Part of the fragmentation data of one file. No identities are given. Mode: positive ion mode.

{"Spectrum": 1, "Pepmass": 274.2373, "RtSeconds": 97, "mz": [55.9346, 61.0108, 62.0187, 62.9870, 71.9294, 72.9372, 79.0212, 81.0696, 87.9064, 90.9478, 95.0857, 105.0698, 105.9170, 105.9341, 106.9249, 108.9581, 117.9170, 118.9248, 121.1015, 124.9356, 133.1018, 135.9273, 136.9355, 142.8220, 147.1167, 151.9587, 161.1326, 196.1692, 203.1796, 220.1099], "relInt": [27, 59, 6, 4, 7, 35, 20, 9, 9, 72, 5, 20, 18, 4, 4, 7, 7, 100, 5, 16, 8, 8, 46, 5, 33, 9, 6, 10, 18, 6]}

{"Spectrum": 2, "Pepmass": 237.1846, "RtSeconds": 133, "mz": [55.9347, 61.0110, 71.0489, 72.9371, 79.0212, 81.0698, 90.9474, 93.0699, 105.9174, 107.0849, 118.9247, 136.9350, 220.1197], "relInt": [42, 89, 14, 23, 23, 66, 74, 14, 15, 16, 100, 71, 13]}

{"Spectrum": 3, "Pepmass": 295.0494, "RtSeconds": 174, "mz": [53.0389, 74.9995, 76.9788, 81.0335, 82.9448, 89.0154, 108.9604, 117.0103, 137.0598, 144.0566, 151.0751, 152.9868, 156.0560, 159.0795, 161.0592, 162.0672, 163.0756, 171.0206, 172.0517, 174.0671, 175.0763, 176.0833, 177.0913, 187.0752, 188.0825, 197.0357, 207.9463, 220.1252, 223.0512], "relInt": [4, 3, 3, 5, 11, 37, 3, 5, 33, 5, 13, 19, 3, 7, 36, 16, 20, 27, 4, 36, 4, 10, 6, 100, 28, 23, 3, 5, 23]}

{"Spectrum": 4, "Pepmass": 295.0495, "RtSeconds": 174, "mz": [53.0388, 74.9995, 82.9448, 89.0150, 91.0541, 103.0540, 105.0696, 107.0488, 108.9599, 116.0625, 128.0613, 129.0699, 131.0492, 133.0642, 137.0592, 144.0568, 145.0641, 147.0434, 159.0438, 159.0805, 161.0593, 162.0675, 163.0754, 171.0197, 172.0519, 173.0592, 174.0672, 175.0748, 187.0747, 188.0833, 220.1218], "relInt": [25, 16, 48, 57, 13, 16, 12, 17, 13, 11, 15, 13, 26, 24, 47, 60, 17, 14, 16, 22, 80, 49, 12, 19, 24, 67, 52, 64, 100, 26, 14]}

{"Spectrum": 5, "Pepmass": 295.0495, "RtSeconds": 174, "mz": [53.0385, 56.9467, 81.0332, 89.0153, 117.0097, 136.8489, 137.0596, 152.9868, 159.0797, 161.0595, 163.0750, 171.0202, 174.0677, 177.0897, 187.0753, 188.0827, 197.0362, 223.0516, 234.9872, 237.9912, 259.0285, 277.0385], "relInt": [4, 3, 6, 30, 5, 3, 25, 48, 5, 21, 28, 19, 29, 5, 100, 18, 27, 62, 5, 4, 21, 16]}

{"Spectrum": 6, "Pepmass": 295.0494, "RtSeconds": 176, "mz": [57.8977, 84.1038, 89.0153, 95.1303, 98.8988, 117.0099, 136.1620, 137.0601, 152.9867, 161.0595, 163.0751, 168.9993, 171.0213, 174.0673, 177.0906, 187.0750, 188.0818, 197.0362, 223.0522, 259.0294, 277.0399], "relInt": [4, 5, 9, 5, 5, 6, 5, 12, 72, 13, 22, 6, 5, 10, 8, 100, 7, 10, 62, 37, 31]}

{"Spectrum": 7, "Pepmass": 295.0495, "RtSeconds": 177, "mz": [63.0441, 89.0152, 137.0599, 152.9868, 161.0600, 163.0749, 171.0208, 174.0675, 177.0913, 187.0750, 188.0824, 197.0357, 223.0521, 259.0289, 277.0396], "relInt": [4, 21, 21, 58, 9, 19, 12, 31, 7, 100, 23, 11, 52, 11, 9]}

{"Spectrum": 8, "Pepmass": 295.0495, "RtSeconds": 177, "mz": [53.0387, 74.9992, 82.9449, 89.0154, 137.0597, 144.0567, 145.0645, 147.0435, 159.0801, 161.0597, 162.0669, 171.0191, 173.0587, 174.0673, 175.0741, 187.0747, 188.0824], "relInt": [25, 15, 28, 91, 53, 29, 21, 19, 24, 68, 21, 20, 23, 27, 24, 100, 45]}

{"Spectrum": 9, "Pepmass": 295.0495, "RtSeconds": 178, "mz": [82.9448, 89.0149, 137.0593, 140.8399, 152.9866, 161.0596, 171.0211, 174.0668, 175.0767, 176.0840, 187.0744, 188.0836, 223.0516, 234.9906, 235.8720], "relInt": [17, 41, 34, 7, 10, 33, 16, 15, 8, 11, 100, 13, 10, 9, 12]}

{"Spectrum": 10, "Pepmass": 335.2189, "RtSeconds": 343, "mz": [60.1570, 63.8235, 72.6372, 111.0670, 133.2131, 216.8253, 316.4738, 335.2184], "relInt": [17, 18, 17, 19, 21, 85, 20, 100]}
